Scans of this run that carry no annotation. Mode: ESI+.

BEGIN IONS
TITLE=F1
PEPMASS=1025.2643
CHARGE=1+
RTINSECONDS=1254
740.4130 202
743.4088 235
756.8125 349
803.2651 223
808.7585 910
816.7820 293
842.2183 246
909.6883 218
919.9069 214
935.2802 999
937.0222 401
942.6505 541
943.5814 357
964.7927 295
965.7582 456
966.6240 859
967.6651 340
989.0150 464
994.7537 302
1006.7568 370
1007.6514 196
1009.2141 916
END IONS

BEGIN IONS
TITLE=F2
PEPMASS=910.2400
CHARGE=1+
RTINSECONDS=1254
149.0455 132
223.0638 263
225.0448 131
266.9997 243
281.0519 534
282.0516 160
283.0483 165
285.0102 374
286.0111 100
287.0071 146
299.0623 279
301.0576 91
341.0181 352
342.0193 196
343.0161 198
355.0705 999
356.0711 510
357.0685 616
359.0295 233
360.0301 108
361.0275 196
431.0884 94
END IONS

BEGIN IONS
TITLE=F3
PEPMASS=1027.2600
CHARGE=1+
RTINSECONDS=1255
385.1104 325
461.0013 304
808.6597 908
809.7559 733
834.7740 373
841.8145 343
844.9135 351
921.6288 318
925.5253 471
936.4354 387
939.0129 336
942.6194 999
944.6074 541
966.8352 405
967.7016 725
968.7104 440
983.5655 524
991.3642 413
999.8487 302
1006.0891 450
1008.9849 783
1009.8106 316
END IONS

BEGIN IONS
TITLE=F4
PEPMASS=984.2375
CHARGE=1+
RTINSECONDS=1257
595.3199 48
770.9894 165
787.0623 231
808.7012 113
840.7036 95
841.5692 48
844.5470 31
845.1593 144
859.1384 48
861.2255 95
876.0073 89
877.0425 984
898.5516 81
924.4828 46
925.5541 41
926.5278 40
933.1706 312
948.2335 99
949.1777 999
966.1238 82
967.0410 163
967.9139 32
END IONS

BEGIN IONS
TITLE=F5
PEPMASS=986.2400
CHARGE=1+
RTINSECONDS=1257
283.3314 58
772.9625 157
788.9019 431
841.8433 80
842.7470 63
847.1527 151
861.0685 127
865.5557 72
877.2601 223
878.5795 557
879.2112 630
891.4509 54
901.5734 71
934.3845 68
935.1716 367
939.6113 64
951.1100 999
951.9658 79
959.7812 78
967.8607 208
968.5256 163
969.3104 350
END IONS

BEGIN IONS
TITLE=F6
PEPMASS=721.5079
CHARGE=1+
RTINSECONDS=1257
184.1184 213
185.2064 58
479.1979 41
521.3502 42
575.5662 73
596.6234 56
597.6287 89
598.5607 94
607.4295 96
618.4782 39
633.0463 54
636.4865 50
661.4750 116
663.4173 999
664.3726 48
685.5914 80
686.3308 59
698.4774 49
703.4706 208
704.6453 121
705.5800 288
721.5042 740
END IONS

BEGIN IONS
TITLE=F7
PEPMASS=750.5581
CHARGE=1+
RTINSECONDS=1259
184.0737 999
185.0774 231
186.0778 86
END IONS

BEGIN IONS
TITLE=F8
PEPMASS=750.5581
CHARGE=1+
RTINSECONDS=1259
184.0463 999
185.0877 170
186.1376 53
364.2795 85
387.2483 39
496.4377 31
625.5559 184
626.5491 204
663.3534 147
691.4857 40
732.4587 75
END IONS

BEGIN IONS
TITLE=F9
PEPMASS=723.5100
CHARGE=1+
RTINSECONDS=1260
591.1610 33
599.6063 276
663.4700 375
664.5341 999
705.5225 224
706.6207 189
END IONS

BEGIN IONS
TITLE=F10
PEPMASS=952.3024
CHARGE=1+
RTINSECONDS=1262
149.0450 227
207.0321 58
211.1104 32
220.0483 37
221.0844 94
223.0637 80
225.0429 155
239.0960 41
240.1736 33
266.9994 247
276.1549 32
281.0516 358
285.0104 429
299.0624 277
318.6777 32
331.9626 34
341.0190 585
355.0707 999
359.0295 327
429.0901 135
925.6067 37
END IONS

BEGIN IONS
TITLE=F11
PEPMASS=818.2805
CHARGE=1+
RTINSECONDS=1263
163.0608 30
184.0737 167
223.0642 80
225.0433 49
237.0799 999
251.0955 118
281.0516 34
311.0988 82
759.5328 40
END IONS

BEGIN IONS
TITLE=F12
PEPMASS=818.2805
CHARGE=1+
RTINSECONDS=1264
237.0710 146
429.0845 30
503.0840 75
741.1373 69
755.1716 999
759.5919 151
769.1093 35
END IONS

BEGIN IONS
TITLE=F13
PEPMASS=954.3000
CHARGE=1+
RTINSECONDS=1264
281.0068 52
341.0464 56
355.0659 208
356.1274 116
357.0300 127
371.1405 75
373.0540 43
429.0140 383
430.0694 292
431.0677 255
445.1605 58
447.1520 75
503.0992 40
504.2081 38
505.1567 40
519.0497 42
521.2657 38
579.1049 36
653.1805 52
889.5735 92
891.0559 999
919.1994 37
END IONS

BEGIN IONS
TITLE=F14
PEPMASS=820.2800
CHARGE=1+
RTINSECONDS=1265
146.9820 59
163.0607 35
184.0737 420
207.0319 31
223.0640 87
225.0453 53
237.0798 999
238.0803 258
239.0764 244
251.0956 109
311.0987 67
636.5450 35
760.5354 61
END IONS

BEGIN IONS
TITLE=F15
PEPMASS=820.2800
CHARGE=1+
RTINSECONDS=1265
184.0249 39
237.0723 85
238.0553 38
239.1252 35
505.1528 50
743.1933 57
756.3242 119
757.2162 999
760.5794 196
761.5786 68
771.1601 44
END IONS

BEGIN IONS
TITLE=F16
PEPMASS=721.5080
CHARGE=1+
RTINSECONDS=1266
184.1301 999
185.2001 307
186.1330 69
283.6857 50
334.1852 65
391.3596 32
473.3533 32
480.4150 124
592.2754 61
633.3863 33
636.8043 35
637.6418 43
663.7491 36
685.3340 42
703.9789 141
712.9683 157
END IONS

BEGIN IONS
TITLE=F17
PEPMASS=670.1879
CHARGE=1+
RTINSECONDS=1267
147.0659 86
149.0452 263
207.0328 97
221.0848 394
225.0433 224
239.0957 94
266.9996 113
281.0518 163
285.0104 176
299.0622 105
324.9856 32
341.0186 999
355.0706 514
359.0293 629
400.9853 156
418.9964 34
429.0896 239
475.0047 58
END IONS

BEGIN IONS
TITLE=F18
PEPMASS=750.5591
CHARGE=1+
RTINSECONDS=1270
162.0567 43
169.8351 40
171.8412 48
176.1599 51
184.0735 999
185.0775 183
186.0783 78
187.0814 51
207.0319 55
208.8102 45
238.7338 44
509.9493 43
551.3095 45
573.9283 48
655.8203 53
END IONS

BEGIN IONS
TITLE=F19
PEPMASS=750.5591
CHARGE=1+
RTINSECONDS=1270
184.1326 382
185.0511 106
357.4279 61
462.3432 95
483.4779 97
493.4060 85
494.3552 64
496.4785 96
609.5421 101
625.5920 312
626.6307 295
663.5029 122
690.7118 75
691.6113 999
692.8738 202
706.5901 117
707.5991 311
718.5853 85
721.4515 230
732.4213 339
733.5309 103
741.3322 66
END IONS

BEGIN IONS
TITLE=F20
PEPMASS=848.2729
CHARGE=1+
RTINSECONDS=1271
149.0451 92
184.0741 203
207.0306 30
221.0839 36
223.0641 95
225.0432 84
267.0000 178
281.0516 305
285.0104 296
299.0623 158
341.0187 407
355.0706 999
359.0294 225
371.1031 52
429.0893 102
END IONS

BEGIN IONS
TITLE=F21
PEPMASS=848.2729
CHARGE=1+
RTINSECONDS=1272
267.0280 118
281.0508 187
284.9578 46
297.0833 105
298.9771 38
340.9954 219
355.0702 577
359.0680 48
371.0849 999
429.0793 368
445.0918 838
503.1168 96
519.1328 292
593.1696 41
789.6263 33
END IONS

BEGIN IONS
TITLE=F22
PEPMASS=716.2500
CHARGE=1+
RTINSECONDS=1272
237.0799 999
238.0806 278
239.0765 329
311.0988 39
END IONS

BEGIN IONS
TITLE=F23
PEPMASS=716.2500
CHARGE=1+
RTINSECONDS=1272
207.0705 65
223.0366 34
237.0557 999
238.0660 373
239.0365 426
311.0781 132
312.0789 61
313.0986 103
355.0388 41
357.1074 68
371.0793 94
372.0668 67
373.0650 95
385.0862 52
387.1234 37
445.0551 37
446.1204 32
447.1008 73
461.0989 69
535.1912 34
609.2329 36
END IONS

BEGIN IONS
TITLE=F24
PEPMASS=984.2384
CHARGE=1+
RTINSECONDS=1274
771.1840 171
786.2678 36
787.1840 249
834.6859 47
845.2897 65
861.1904 64
876.5099 292
877.2338 999
878.5045 52
907.2061 44
921.2648 88
923.8933 41
924.9322 80
933.2675 52
948.7061 95
949.3977 299
951.3107 53
965.8247 44
967.0821 191
968.0960 62
END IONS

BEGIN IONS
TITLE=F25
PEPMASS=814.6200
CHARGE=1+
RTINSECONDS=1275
184.0595 999
185.0348 238
186.0458 75
END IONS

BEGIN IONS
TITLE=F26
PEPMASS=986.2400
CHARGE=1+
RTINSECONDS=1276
742.5878 48
787.3453 62
788.0618 91
789.2177 296
834.7587 149
846.4722 52
847.2965 97
861.2167 66
863.2500 184
876.6340 69
877.4512 166
878.5613 572
879.2291 999
900.7571 60
919.4384 53
935.3759 72
950.7469 55
951.3737 433
954.3812 61
956.5002 49
968.1937 192
969.4539 243
END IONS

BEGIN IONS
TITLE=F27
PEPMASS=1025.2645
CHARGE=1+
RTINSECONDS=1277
740.3513 349
741.2725 379
744.8007 306
766.5717 663
803.0200 392
832.9590 343
835.7477 504
836.5970 289
864.9206 658
921.1162 346
936.9748 949
937.9542 642
939.6621 611
962.6218 533
966.5841 661
988.9205 457
993.0765 999
994.7952 367
1006.7771 349
1007.7560 546
1008.8566 504
1015.4514 413
END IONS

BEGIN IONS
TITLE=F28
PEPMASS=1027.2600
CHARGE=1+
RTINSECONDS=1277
399.2662 308
743.3524 347
768.6984 547
790.6227 285
802.5150 384
816.7841 548
817.9113 429
834.6129 489
845.7184 262
884.6611 358
911.7644 369
938.8084 375
939.6400 319
942.2119 341
945.3914 259
966.3483 485
968.5205 999
969.5642 855
991.7471 316
992.9157 491
995.3282 622
997.4401 554
END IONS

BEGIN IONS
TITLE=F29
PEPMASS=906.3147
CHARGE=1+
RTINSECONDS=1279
147.0652 67
149.0447 190
221.0860 107
223.0647 100
225.0417 64
247.8670 42
266.9980 188
281.0511 381
285.0107 250
299.0627 153
331.0874 44
341.0185 460
355.0700 999
359.0305 262
384.8796 42
400.9820 55
415.0332 98
429.0895 98
529.2297 45
729.9219 114
820.5311 48
821.5270 62
END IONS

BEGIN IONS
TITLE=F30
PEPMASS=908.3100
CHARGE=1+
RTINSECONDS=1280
281.0659 66
355.0910 403
356.0935 229
357.0986 287
371.0419 61
373.1222 39
429.1232 80
430.0495 36
431.1010 88
445.1005 57
446.2481 40
447.1775 64
503.0532 79
504.1371 62
505.0705 142
521.0680 36
578.1942 78
579.1925 108
816.2950 299
817.1802 999
820.1002 37
875.1909 62
END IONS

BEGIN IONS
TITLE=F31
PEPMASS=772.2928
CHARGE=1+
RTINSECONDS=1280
163.0608 44
184.0737 321
185.0772 43
223.0641 121
237.0798 999
311.0985 63
END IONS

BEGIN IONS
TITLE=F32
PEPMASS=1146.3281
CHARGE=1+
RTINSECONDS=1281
281.0601 60
341.0550 115
355.0377 172
356.1200 183
371.0255 58
429.2305 199
430.0715 67
503.2096 128
578.1459 58
784.1658 31
1094.9755 31
1111.0967 129
1112.2881 999
END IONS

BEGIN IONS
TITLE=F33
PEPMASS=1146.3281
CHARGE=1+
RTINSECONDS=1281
267.0264 31
281.0125 119
299.0546 42
341.0569 56
355.0873 349
371.1212 88
429.0973 337
445.1954 80
503.2145 177
519.2234 40
577.1537 94
1095.1421 36
1110.0270 106
1111.3113 999
END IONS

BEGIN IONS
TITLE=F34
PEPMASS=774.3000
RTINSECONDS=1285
163.0608 59
164.0086 34
184.0737 553
185.0775 61
223.0643 91
225.0594 30
237.0798 999
238.0803 305
239.0765 332
311.0988 46
731.5015 61
END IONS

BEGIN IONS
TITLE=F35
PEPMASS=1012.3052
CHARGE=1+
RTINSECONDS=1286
147.0664 50
149.0452 205
167.0551 45
207.0342 31
221.0854 138
223.0649 108
225.0436 140
237.0800 730
266.9999 250
268.9763 34
281.0519 424
285.0102 416
299.0623 255
324.9868 36
341.0186 570
344.9800 38
355.0707 999
359.0294 350
371.1007 32
415.0390 83
429.0861 102
END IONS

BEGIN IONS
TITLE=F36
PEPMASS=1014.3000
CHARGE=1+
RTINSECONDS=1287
149.0450 348
221.0857 168
223.0655 136
225.0434 161
237.0799 984
238.0786 161
239.0762 200
266.9996 391
281.0515 602
282.0505 143
283.0494 164
285.0101 501
299.0620 289
341.0192 592
342.0196 175
343.0151 234
355.0708 999
356.0710 595
357.0687 439
359.0305 433
360.0287 147
361.0267 185
END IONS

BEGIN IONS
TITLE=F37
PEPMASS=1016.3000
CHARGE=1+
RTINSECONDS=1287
281.1232 54
283.0014 43
343.0063 44
355.0283 85
356.0583 81
357.0593 128
358.0306 48
371.0751 43
373.2130 51
429.0423 134
430.0731 140
431.0565 250
432.0688 96
433.1421 75
503.0993 91
504.1227 116
505.1166 266
506.1041 131
507.0462 113
966.0082 186
967.1744 999
981.1447 233
END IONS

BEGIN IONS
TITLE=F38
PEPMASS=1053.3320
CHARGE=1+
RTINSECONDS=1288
355.1049 173
753.9370 124
818.2682 145
966.1967 999
1036.1008 519
END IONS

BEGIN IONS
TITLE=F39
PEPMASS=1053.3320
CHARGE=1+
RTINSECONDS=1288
265.2768 179
441.8061 231
623.2754 163
668.9159 253
671.8256 140
709.4462 111
769.6263 209
777.7790 175
821.6771 151
831.5077 172
867.9483 140
891.2594 999
905.6849 255
965.3305 575
968.3260 207
969.9453 277
970.8368 213
991.5373 224
992.7403 340
1015.8015 230
1021.2917 421
1036.0918 452
END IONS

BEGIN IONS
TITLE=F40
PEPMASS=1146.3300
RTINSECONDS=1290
281.1162 131
340.9872 85
355.0728 690
371.2236 150
415.1375 33
428.3036 47
429.1589 533
445.1933 180
503.1956 304
519.1957 75
576.9824 85
651.3302 35
667.5026 55
741.3152 41
848.0143 62
1094.5065 90
1109.4663 57
1110.8641 466
1111.4924 999
1119.0652 56
END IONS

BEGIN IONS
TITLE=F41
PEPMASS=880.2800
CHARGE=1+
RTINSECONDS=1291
163.0607 51
223.0643 31
237.0798 999
238.0804 260
239.0763 227
311.0988 55
END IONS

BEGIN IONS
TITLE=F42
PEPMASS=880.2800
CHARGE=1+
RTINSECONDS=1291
237.0893 110
238.0687 33
830.4771 186
831.2905 999
END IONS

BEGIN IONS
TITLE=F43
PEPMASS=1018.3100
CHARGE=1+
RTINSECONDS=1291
1002.2505 999
1003.2435 738
END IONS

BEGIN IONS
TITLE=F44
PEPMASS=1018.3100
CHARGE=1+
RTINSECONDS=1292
283.1096 88
355.0485 82
356.0756 76
357.0717 230
358.0491 132
359.0738 80
429.0614 85
430.0668 109
431.0280 218
432.0530 216
433.1001 176
434.0291 65
504.1741 97
505.0967 225
506.0860 251
507.0596 253
508.1094 75
967.5283 133
968.4185 501
969.1951 999
982.3640 78
983.3267 240
END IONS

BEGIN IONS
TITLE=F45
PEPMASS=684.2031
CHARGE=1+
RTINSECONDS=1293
147.0660 85
149.0452 244
207.0329 97
221.0849 435
223.0643 58
225.0434 230
239.0957 116
266.9997 93
281.0519 190
285.0104 152
295.1039 35
299.0623 97
341.0186 999
355.0707 616
359.0294 600
400.9854 154
415.0377 30
418.9963 41
429.0898 359
475.0045 73
END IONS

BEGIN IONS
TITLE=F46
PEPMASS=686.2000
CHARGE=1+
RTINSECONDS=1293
147.0659 174
149.0451 472
221.0848 701
222.0852 192
223.0799 205
225.0434 397
239.0954 170
281.0518 243
285.0103 192
341.0184 970
342.0190 635
343.0163 999
355.0706 621
356.0712 382
357.0685 620
359.0294 628
360.0298 399
361.0269 634
402.9829 207
429.0892 248
430.0896 231
431.0876 470
END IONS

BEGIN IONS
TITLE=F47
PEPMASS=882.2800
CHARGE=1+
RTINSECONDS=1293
163.0610 61
237.0799 999
238.0804 451
239.0764 579
240.0776 123
241.0733 37
311.0977 33
313.0958 44
END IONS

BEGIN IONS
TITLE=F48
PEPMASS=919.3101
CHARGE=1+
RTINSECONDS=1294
492.5095 116
493.6668 59
502.2669 52
517.4186 53
534.1080 66
697.2229 72
742.8458 118
757.4023 51
769.1530 50
794.5948 101
818.7808 61
831.0349 999
832.2346 85
833.5373 52
834.5734 466
855.4234 56
859.1681 64
860.7651 332
861.5768 51
871.0811 71
880.6426 81
901.8862 195
END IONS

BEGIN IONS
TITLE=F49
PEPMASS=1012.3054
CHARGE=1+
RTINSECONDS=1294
147.0659 63
149.0452 178
207.0323 47
221.0856 91
223.0643 116
225.0427 148
237.0797 788
266.9995 292
281.0517 417
285.0103 397
299.0620 298
311.0988 49
341.0183 597
355.0703 999
359.0294 353
415.0381 108
429.0888 127
769.2374 32
769.6381 31
END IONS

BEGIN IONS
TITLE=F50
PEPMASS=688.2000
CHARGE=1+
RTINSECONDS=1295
341.0128 47
342.0263 45
343.0715 145
344.0350 66
344.9964 57
355.0313 59
356.0935 72
357.0827 240
358.0885 96
359.0442 116
429.1052 170
430.1281 263
431.0894 999
432.0937 577
433.0711 877
447.1674 31
671.1678 38
END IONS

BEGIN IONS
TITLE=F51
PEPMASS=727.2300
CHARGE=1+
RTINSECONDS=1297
223.1779 184
565.1815 200
632.2752 275
667.2222 156
683.6962 330
710.4196 999
END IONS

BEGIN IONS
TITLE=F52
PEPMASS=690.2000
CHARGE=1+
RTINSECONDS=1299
343.0398 79
343.9686 75
345.0854 95
346.0771 31
357.0377 101
358.1239 97
359.1399 152
360.0181 55
361.0339 38
430.1358 58
431.0633 375
432.0721 432
433.0752 999
434.0491 398
435.0525 462
449.0739 46
673.0810 32
END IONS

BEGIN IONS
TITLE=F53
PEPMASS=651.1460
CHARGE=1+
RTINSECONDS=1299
207.0344 119
221.1093 999
282.2258 120
286.8657 108
295.1820 490
355.0200 979
368.2736 94
414.7980 255
428.1081 204
429.0859 793
445.4361 101
488.4972 177
489.1152 842
503.3963 318
563.0815 191
586.9731 186
590.8193 128
591.6038 111
623.4446 93
624.6749 154
632.3699 228
633.5386 235
END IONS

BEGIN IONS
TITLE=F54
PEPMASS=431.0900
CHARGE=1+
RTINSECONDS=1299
147.0661 109
149.0452 313
150.0441 45
151.0419 99
167.0557 34
225.0436 35
326.9854 59
341.0188 192
342.0193 183
343.0164 999
359.0297 103
360.0303 118
361.0271 623
431.0884 88
END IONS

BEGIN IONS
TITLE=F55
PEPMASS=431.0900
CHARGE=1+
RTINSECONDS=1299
341.0383 170
342.0393 160
343.0357 999
360.9910 122
END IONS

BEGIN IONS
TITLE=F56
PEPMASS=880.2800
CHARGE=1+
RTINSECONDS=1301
163.0609 44
223.0642 32
237.0798 999
238.0802 255
239.0764 212
311.0996 41
END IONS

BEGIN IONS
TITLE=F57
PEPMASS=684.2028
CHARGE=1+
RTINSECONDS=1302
147.0659 85
149.0452 242
207.0328 93
221.0848 403
223.0642 53
225.0434 214
239.0956 104
266.9995 92
281.0518 181
285.0103 147
299.0621 112
341.0185 999
355.0706 590
359.0294 606
400.9853 163
418.9963 43
429.0897 354
475.0047 72
END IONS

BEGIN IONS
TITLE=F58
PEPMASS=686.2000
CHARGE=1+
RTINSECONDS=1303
147.0660 174
149.0453 529
207.0328 162
221.0847 673
222.0851 175
223.0801 237
225.0436 331
281.0511 170
285.0104 179
341.0185 980
342.0194 503
343.0164 999
355.0707 539
356.0715 315
357.0683 696
359.0295 549
360.0300 321
361.0267 650
402.9826 196
429.0904 182
430.0901 198
431.0873 444
END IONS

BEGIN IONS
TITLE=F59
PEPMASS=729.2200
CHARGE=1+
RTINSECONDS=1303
96.0913 125
163.0943 109
201.9612 111
250.1854 117
331.8711 122
339.2907 999
340.2915 357
366.7477 150
390.2717 170
401.0683 118
414.3525 123
432.1115 121
466.7002 144
658.0040 131
705.2184 117
END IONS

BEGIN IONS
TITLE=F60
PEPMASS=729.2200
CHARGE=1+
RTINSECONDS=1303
339.2899 151
340.4142 35
390.2197 999
391.3146 310
710.6561 147
711.4991 144
END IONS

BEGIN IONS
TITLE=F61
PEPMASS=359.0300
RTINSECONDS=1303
208.9860 326
247.8609 378
268.9948 712
270.9948 783
287.0073 930
288.0066 999
289.0037 915
END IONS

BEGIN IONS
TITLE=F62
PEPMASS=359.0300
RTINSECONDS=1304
159.1810 128
195.2146 211
197.1503 131
202.0934 252
268.0126 245
269.1220 330
270.0985 618
271.0884 999
274.3004 176
285.2110 329
286.2854 200
287.1072 309
288.9888 144
299.1947 201
313.1084 184
317.1029 189
321.2733 176
323.2816 239
324.2606 158
341.2934 825
342.2621 513
343.1662 139
END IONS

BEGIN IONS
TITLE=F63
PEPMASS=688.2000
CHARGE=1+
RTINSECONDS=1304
149.0451 286
151.0418 160
221.0849 349
222.0854 175
223.0809 299
225.0438 197
341.0177 246
342.0189 314
343.0163 999
344.0162 438
345.0135 340
355.0721 155
356.0717 220
357.0685 580
358.0687 247
359.0630 275
360.0298 199
361.0270 582
362.0275 202
363.0243 203
431.0880 254
433.0864 231
END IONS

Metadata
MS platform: LTQ Velos ETD
Preparation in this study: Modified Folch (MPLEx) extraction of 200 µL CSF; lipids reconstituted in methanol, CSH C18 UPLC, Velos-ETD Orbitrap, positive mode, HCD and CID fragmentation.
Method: lipidomics LC-MS/MS positive mode
Run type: pooled QC
Project: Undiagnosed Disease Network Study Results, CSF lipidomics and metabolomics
